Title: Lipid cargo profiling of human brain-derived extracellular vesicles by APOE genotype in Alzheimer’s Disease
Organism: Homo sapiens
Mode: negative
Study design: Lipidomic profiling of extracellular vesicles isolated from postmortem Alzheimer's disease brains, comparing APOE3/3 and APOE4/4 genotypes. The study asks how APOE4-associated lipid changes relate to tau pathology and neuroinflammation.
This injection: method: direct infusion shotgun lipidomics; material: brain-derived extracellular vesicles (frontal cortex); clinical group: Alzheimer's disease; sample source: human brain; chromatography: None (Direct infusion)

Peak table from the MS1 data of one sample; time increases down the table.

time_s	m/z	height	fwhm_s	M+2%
153	604.952	3.5e4	13	-
153	850.650	3.5e4	12	-
153	580.364	3.4e4	2	-
153	793.440	3.4e4	11	-
153	594.381	3.3e4	10	-
153	842.549	3.1e4	7	-
153	618.551	3.5e4	10	-
153	858.626	3.1e4	11	-
153	694.476	2.2e4	3	-
154	700.942	2.3e4	6	-
154	795.521	3.8e4	7	-
154	653.387	3.5e4	6	-
155	875.679	3.5e4	29	-
155	986.920	3.4e4	13	-
155	614.530	3.0e4	3	-
155	872.677	8.9e4	14	-
155	958.923	6.9e4	8	-
155	580.965	6.2e4	16	-
155	814.527	5.5e4	8	-
155	784.513	4.3e4	5	-
155	710.448	4.3e4	6	-
155	800.936	4.1e4	7	-
155	914.506	4.1e4	5	-
155	680.959	4.0e4	9	-
155	746.514	3.8e4	12	-
155	661.549	3.7e4	18	-
155	819.553	2.9e4	4	-
155	827.306	2.8e4	7	-
155	898.547	2.6e4	6	-
155	736.990	2.5e4	6	-
156	560.456	9.3e4	4	-
156	888.570	8.8e4	5	-
156	737.496	8.7e4	3	-
156	908.927	8.5e4	4	-
156	882.515	8.2e4	7	-
156	942.929	8.1e4	3	-
156	932.525	8.1e4	5	-
156	992.927	7.4e4	6	-
156	796.517	6.7e4	3	-
156	593.453	6.4e4	4	-
156	850.526	6.4e4	6	-
156	758.936	6.4e4	6	-
156	585.436	5.9e4	5	-
156	780.535	5.7e4	21	-
156	696.375	5.7e4	4	-
156	900.528	5.4e4	5	-
156	868.954	5.3e4	6	-
156	630.209	5.2e4	9	-
156	941.924	5.1e4	9	-
156	821.537	5.0e4	7	-
156	722.516	4.8e4	8	-
156	861.664	4.7e4	7	-
156	911.568	4.6e4	11	-
156	870.516	4.3e4	29	-
156	552.959	4.1e4	6	-
156	776.964	4.1e4	6	-
156	556.306	4.1e4	12	-
156	729.228	4.0e4	5	-
156	717.529	4.0e4	14	-
156	827.495	3.9e4	5	-
156	757.504	3.8e4	3	-
156	724.530	3.8e4	4	-
156	588.958	3.7e4	11	-
156	832.646	3.6e4	9	-
156	975.786	3.6e4	5	-
156	868.608	3.5e4	6	-
156	668.577	3.5e4	4	-
156	567.447	3.4e4	5	-
156	914.587	3.3e4	8	-
156	794.570	3.4e4	5	-
156	836.622	2.6e4	4	-
158	790.539	8.1e4	8	-
158	860.676	3.1e4	3	-
158	838.395	2.2e4	3	-
159	697.612	3.5e4	7	-
160	620.947	2.4e4	6	-
161	676.445	2.1e4	4	-
162	643.450	6.8e4	9	-
162	574.958	3.9e4	12	-
162	736.489	3.3e4	9	-
162	602.577	3.1e4	5	-
162	691.948	2.4e4	5	-
162	603.478	2.3e4	4	-
163	918.546	4.5e4	5	-
163	752.502	2.7e4	4	-
163	832.517	2.7e4	4	-
163	914.507	2.5e4	4	-
164	889.584	3.3e4	5	-
164	711.982	3.3e4	9	-
164	841.537	3.0e4	3	-
164	827.522	2.9e4	2	-
164	794.570	3.9e4	15	-
164	772.524	3.5e4	3	-
164	893.540	3.5e4	13	-
164	866.522	3.4e4	15	-
164	594.380	3.0e4	4	-
164	727.494	2.9e4	6	-
164	668.380	2.6e4	5	-
164	783.539	2.6e4	5	-
164	694.396	2.6e4	4	-
165	865.657	8.6e4	21	-
165	660.451	4.4e4	8	-
165	790.941	4.3e4	7	-
165	717.943	4.1e4	10	-
165	805.523	4.0e4	5	-
165	608.954	3.9e4	4	-
165	819.494	3.8e4	20	-
165	608.322	3.8e4	4	-
165	599.530	3.5e4	5	-
165	780.953	3.4e4	5	-
165	973.840	3.3e4	3	-
165	767.940	3.2e4	7	-
165	668.577	3.1e4	12	-
165	944.807	3.1e4	3	-
165	821.537	3.1e4	8	-
165	876.433	2.7e4	5	-
166	850.649	3.7e4	10	-
166	793.561	2.5e4	9	-
166	859.936	3.8e4	14	-
166	573.332	3.1e4	3	-
166	618.551	2.5e4	4	-
167	881.522	4.3e4	7	-
167	943.806	4.1e4	21	-
167	556.306	3.5e4	7	-
167	696.375	3.3e4	4	-
167	694.476	2.7e4	4	-
167	975.787	2.7e4	7	-
167	654.364	2.9e4	3	-
167	588.332	2.6e4	3	-
169	790.539	9.1e4	7	-
169	798.566	3.1e4	5	-
169	830.555	3.0e4	7	-
169	727.494	2.7e4	5	-
171	838.395	3.2e4	5	-
171	604.952	2.7e4	3	-
171	781.538	2.6e4	9	-
171	567.447	2.3e4	5	-
172	688.952	2.1e4	3	-
173	862.638	8.7e4	16	-
173	636.353	8.5e4	6	-
173	655.509	8.5e4	11	-
173	656.577	8.5e4	20	-
173	602.521	8.3e4	14	-
173	745.505	7.8e4	7	-
173	992.926	7.5e4	8	-
173	782.535	7.4e4	4	-
173	729.228	7.4e4	3	-
173	712.990	6.9e4	5	-
173	826.491	6.8e4	6	-
173	630.497	6.6e4	20	-
173	744.521	6.6e4	6	-
173	581.436	6.3e4	3	-
173	797.568	5.9e4	17	-
173	975.924	5.9e4	9	-
173	798.532	5.9e4	22	-
173	800.510	5.6e4	7	-
173	819.521	5.3e4	6	-
173	585.436	5.2e4	5	-
173	693.446	5.2e4	5	-
173	748.503	5.1e4	6	-
173	910.941	5.1e4	3	-
173	949.531	5.1e4	9	-
173	739.443	5.0e4	7	-
173	654.364	5.0e4	5	-
173	854.523	4.8e4	7	-
173	722.515	4.6e4	17	-
173	819.538	4.4e4	10	-
173	832.646	4.3e4	20	-
173	935.672	4.3e4	8	-
173	860.675	3.6e4	18	-
173	559.288	3.6e4	9	-
173	949.568	3.3e4	6	-
173	658.574	3.3e4	7	-
174	768.570	9.2e4	6	-
174	693.473	9.0e4	7	-
174	749.535	8.8e4	17	-
174	578.276	8.6e4	6	-
174	887.614	8.6e4	5	-
174	597.430	8.5e4	3	-
174	685.593	8.5e4	17	-
174	833.521	8.4e4	5	-
174	759.520	8.3e4	9	-
174	914.642	8.3e4	6	-
174	826.518	8.3e4	6	-
174	619.417	8.1e4	4	-
174	651.390	8.0e4	7	-
174	913.584	7.9e4	6	-
174	574.480	7.9e4	20	-
174	818.491	7.8e4	5	-
174	844.609	7.4e4	3	-
174	808.513	7.3e4	4	-
174	844.536	7.3e4	4	-
174	892.536	7.2e4	8	-
174	763.528	7.2e4	5	-
174	768.517	7.2e4	6	-
174	754.540	7.1e4	4	-
174	809.518	7.1e4	4	-
174	737.495	7.0e4	4	-
174	713.998	6.9e4	5	-
174	604.517	6.8e4	4	-
174	745.560	6.8e4	6	-
174	728.014	6.7e4	6	-
174	812.510	6.6e4	4	-
174	823.534	6.6e4	7	-
174	723.481	6.6e4	8	-
174	627.477	6.5e4	3	-
174	849.663	6.4e4	13	-
174	763.571	6.3e4	10	-
174	714.303	6.3e4	3	-
174	769.505	6.2e4	4	-
174	873.681	6.2e4	13	-
174	736.507	6.1e4	16	-
174	695.416	6.0e4	8	-
174	631.490	5.9e4	13	-
174	808.529	5.7e4	4	-
174	901.548	5.7e4	6	-
174	825.310	5.7e4	7	-
174	850.526	5.6e4	7	-
174	865.505	5.1e4	8	-
174	594.342	5.1e4	5	-
174	780.571	5.0e4	19	-
174	691.947	5.0e4	5	-
174	729.546	5.0e4	3	-
174	814.599	5.0e4	7	-
174	795.520	4.7e4	8	-
174	631.509	4.5e4	14	-
174	736.991	4.5e4	5	-
174	696.375	4.5e4	7	-
174	723.499	4.5e4	5	-
174	552.960	4.2e4	4	-
174	556.306	4.2e4	8	-
174	863.615	4.0e4	6	-
174	659.522	3.9e4	12	-
174	638.369	3.8e4	7	-
174	731.225	3.5e4	5	-
174	889.583	3.4e4	4	-
174	701.533	8.9e4	6	-
174	767.544	8.8e4	8	-
174	863.641	8.2e4	5	-
174	772.552	8.0e4	7	-
174	740.502	7.9e4	16	-
174	739.006	7.1e4	8	-
174	898.511	6.9e4	4	-
174	852.508	6.6e4	8	-
174	847.665	6.2e4	18	-
174	686.271	6.0e4	6	-
174	760.553	5.8e4	9	-
174	754.578	5.5e4	17	-
174	900.528	5.2e4	4	-
174	762.508	4.6e4	8	-
174	681.580	4.3e4	8	-
174	856.537	4.1e4	10	-
174	858.626	3.9e4	9	-
174	608.287	3.7e4	4	-
174	914.506	3.6e4	4	-
174	720.942	3.6e4	13	-
174	661.549	3.5e4	15	-
174	904.952	3.4e4	7	-
174	841.538	3.0e4	10	-
175	660.555	5.8e4	6	-
175	674.369	4.1e4	5	-
175	620.358	4.0e4	7	-
175	657.580	3.8e4	12	-
175	697.612	3.5e4	12	-
175	736.406	3.4e4	11	-
175	918.545	2.9e4	4	-
176	851.640	3.4e4	9	-
176	893.540	3.2e4	4	-
176	859.665	7.1e4	13	-
176	589.499	4.0e4	36	-
176	878.669	3.6e4	9	-
177	991.921	3.5e4	4	-
177	590.953	3.3e4	13	-
177	667.763	3.3e4	12	-
177	742.335	2.6e4	6	-
177	608.954	2.8e4	5	-
178	853.510	2.1e4	4	-
179	684.947	3.1e4	4	-
179	608.321	2.1e4	6	-
180	911.568	2.9e4	2	-
180	915.646	2.6e4	6	-
180	804.541	2.4e4	5	-
180	881.522	2.4e4	8	-
180	836.947	2.1e4	6	-
180	668.380	3.0e4	7	-
180	838.526	2.8e4	6	-
181	559.215	1.8e4	5	-
181	564.586	4.9e4	8	-
182	564.296	2.0e4	6	-
182	638.369	2.1e4	6	-
183	867.524	2.7e4	5	-
183	604.953	2.4e4	6	-
183	776.964	2.3e4	5	-
184	843.437	2.2e4	4	-
185	603.477	2.8e4	5	-
185	783.539	2.6e4	8	-
186	714.501	2.9e4	9	-
186	742.335	2.2e4	4	-
189	850.650	4.0e4	5	-
189	608.954	3.1e4	3	-
189	746.514	3.0e4	12	-
189	823.567	2.8e4	4	-
189	765.529	3.8e4	10	-
189	608.321	3.5e4	8	-
189	890.935	3.2e4	8	-
190	790.539	8.7e4	7	-
190	836.398	4.5e4	9	-
190	631.490	6.5e4	7	-
190	769.504	6.2e4	5	-
190	825.310	5.4e4	9	-
190	756.520	4.9e4	6	-
190	914.506	4.8e4	8	-
190	648.354	4.1e4	14	-
190	606.380	4.1e4	8	-
190	910.941	4.0e4	9	-
190	694.476	3.8e4	5	-
190	700.942	3.7e4	5	-
190	776.963	3.7e4	10	-
190	676.385	3.2e4	3	-
191	560.456	5.1e4	14	-
191	696.375	4.0e4	15	-
192	713.998	7.9e4	6	-
192	594.343	5.4e4	9	-
192	690.947	4.8e4	28	-
192	922.660	4.8e4	6	-
192	976.933	4.6e4	6	-
192	826.437	4.5e4	6	-
192	973.840	4.4e4	9	-
192	911.568	4.2e4	7	-
192	742.499	3.8e4	6	-
192	770.955	3.2e4	13	-
192	692.380	3.1e4	4	-
193	625.946	9.1e4	14	-
193	792.556	6.7e4	9	-
193	875.660	6.1e4	8	-
193	575.948	6.1e4	3	-
193	660.450	5.9e4	6	-
193	814.526	5.6e4	14	-
193	630.209	5.5e4	15	-
193	854.937	5.2e4	7	-
193	794.570	5.0e4	6	-
193	743.489	4.8e4	6	-
193	854.523	4.2e4	15	-
193	935.673	4.2e4	6	-
193	720.942	3.6e4	13	-
193	879.609	9.3e4	7	-
193	556.319	9.3e4	8	-
193	738.542	8.9e4	7	-
193	841.582	8.8e4	6	-
193	782.535	8.8e4	2	-
193	754.540	8.7e4	6	-
193	736.508	8.6e4	6	-
193	780.519	8.6e4	6	-
193	835.571	8.4e4	7	-
193	874.611	8.4e4	6	-
193	918.666	8.4e4	6	-
193	558.334	8.1e4	5	-
193	772.552	7.9e4	7	-
193	774.967	7.8e4	5	-
193	654.950	7.8e4	11	-
193	737.496	7.7e4	5	-
193	852.507	7.6e4	7	-
193	745.505	7.5e4	6	-
193	617.949	6.7e4	20	-
193	584.953	6.6e4	28	-
193	558.956	6.4e4	8	-
193	807.539	6.3e4	7	-
193	651.478	6.2e4	15	-
193	721.505	6.1e4	6	-
193	711.480	6.1e4	6	-
193	851.640	6.0e4	6	-
193	760.553	5.9e4	8	-
193	653.494	5.7e4	6	-
193	594.380	5.5e4	4	-
193	866.522	5.3e4	11	-
193	664.349	5.3e4	8	-
193	681.505	5.3e4	5	-
193	739.443	5.2e4	10	-
193	634.338	5.2e4	14	-
193	881.522	5.1e4	20	-
193	850.638	5.1e4	8	-
193	710.625	4.9e4	15	-
193	943.806	4.7e4	8	-
193	836.947	4.6e4	7	-
193	627.533	4.6e4	2	-
193	930.638	4.3e4	8	-
193	608.287	4.2e4	8	-
193	798.565	4.1e4	4	-
193	680.959	3.8e4	10	-
193	552.960	3.6e4	5	-
194	758.936	7.1e4	16	-
194	752.502	5.0e4	5	-
194	694.395	4.5e4	5	-
194	736.407	4.5e4	15	-
194	827.306	4.3e4	5	-
194	653.387	4.1e4	11	-
194	676.445	3.2e4	6	-
195	726.442	4.2e4	14	-
195	990.928	2.0e4	3	-
196	567.952	6.2e4	38	-
